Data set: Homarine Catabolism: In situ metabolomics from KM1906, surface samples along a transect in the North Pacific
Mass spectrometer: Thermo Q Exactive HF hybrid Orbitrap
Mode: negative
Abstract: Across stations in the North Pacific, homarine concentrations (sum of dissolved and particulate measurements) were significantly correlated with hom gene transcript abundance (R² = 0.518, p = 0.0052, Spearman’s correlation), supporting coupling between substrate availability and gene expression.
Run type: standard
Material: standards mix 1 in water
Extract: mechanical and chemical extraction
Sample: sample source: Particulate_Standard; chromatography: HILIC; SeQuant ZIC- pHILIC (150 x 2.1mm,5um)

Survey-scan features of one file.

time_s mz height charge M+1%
799 289.115 1.3e6 1 13
799 96.976 6.8e5 - -
801 200.986 6.6e5 1 8
802 116.927 5.7e5 - -
804 83.024 6.5e5 - -
805 109.040 7.0e5 - -
808 106.040 2.4e6 - -
808 107.035 9.3e5 - -
808 109.040 6.4e5 - -
808 132.056 5.4e5 - -
808 145.051 4.1e5 - -
808 91.029 3.9e5 - -
815 259.022 1.6e6 1 8
816 96.976 6.4e5 - -
820 106.040 1.6e6 - -
822 107.035 6.5e5 - -
823 106.040 1.5e6 - -
827 214.081 4.5e5 - -
831 340.930 6.7e5 1 14
833 107.035 8.1e5 - -
833 95.979 9.6e5 - -
834 184.985 1.2e6 - -
836 61.987 1.6e6 - -
836 262.953 9.3e5 - -
837 83.024 4.6e5 - -
841 88.987 1.0e7 - -
841 214.081 4.6e5 - -
842 288.950 2.3e6 - -
842 210.972 8.0e5 - -
842 61.996 7.9e5 - -
842 287.953 5.3e5 - -
842 138.970 3.9e5 - -
843 366.927 7.5e5 1 18
844 95.979 9.3e5 - -
846 118.941 8.2e5 - -
846 194.927 6.3e5 - -
848 348.903 4.7e5 - -
849 270.925 9.1e5 - -
849 216.909 8.1e5 - -
849 252.915 7.1e5 - -
850 96.959 1.9e7 - -
850 61.987 1.6e6 - -
850 98.955 8.8e5 - -
851 264.942 7.0e5 - -
852 96.976 6.5e5 - -
853 214.081 4.0e5 - -
854 334.957 4.4e5 - -
855 166.974 3.8e6 1 4
855 78.958 2.3e6 - -
855 244.952 1.1e6 - -
855 322.930 6.4e5 1 11
861 106.040 2.2e6 - -
861 61.987 1.8e6 - -
862 96.976 6.4e5 - -
864 61.987 1.7e6 - -
865 80.964 6.1e5 - -
867 214.081 5.7e5 - -
871 95.979 9.1e5 - -
874 173.008 2.3e7 1 7
874 129.018 8.2e6 1 7
874 85.028 3.3e6 1 6
874 111.008 2.1e6 1 7
874 83.024 6.0e5 - -
875 107.035 6.8e5 - -
879 61.987 1.7e6 - -
881 95.979 9.7e5 - -
881 214.081 4.8e5 - -
882 96.976 6.2e5 - -
884 106.040 2.6e6 - -
884 107.035 8.9e5 - -
884 132.056 5.2e5 - -
886 61.987 1.8e6 - -
888 88.987 8.8e5 - -
894 240.871 4.6e5 - -
896 61.987 1.9e6 - -
896 96.976 5.9e5 - -
899 191.019 1.3e7 1 7
899 107.035 7.5e5 - -
901 294.993 1.1e6 - -
901 111.008 6.8e5 - -
901 372.971 4.8e5 - -
904 61.987 2.2e6 - -
904 96.959 1.1e6 - -
908 107.035 6.8e5 - -
909 106.040 3.1e6 - -
909 109.040 1.0e6 - -
909 83.024 9.8e5 - -
909 132.056 5.4e5 - -
909 145.051 5.1e5 - -
909 91.029 4.7e5 - -
914 61.987 1.9e6 - -
915 232.924 8.1e5 - -
919 83.024 7.1e5 - -
919 96.976 6.4e5 - -
919 96.959 9.6e5 - -
922 135.944 1.4e6 - -
922 85.028 5.3e5 - -
923 88.987 6.9e5 - -
925 129.018 1.1e6 - -
928 106.040 2.3e6 - -
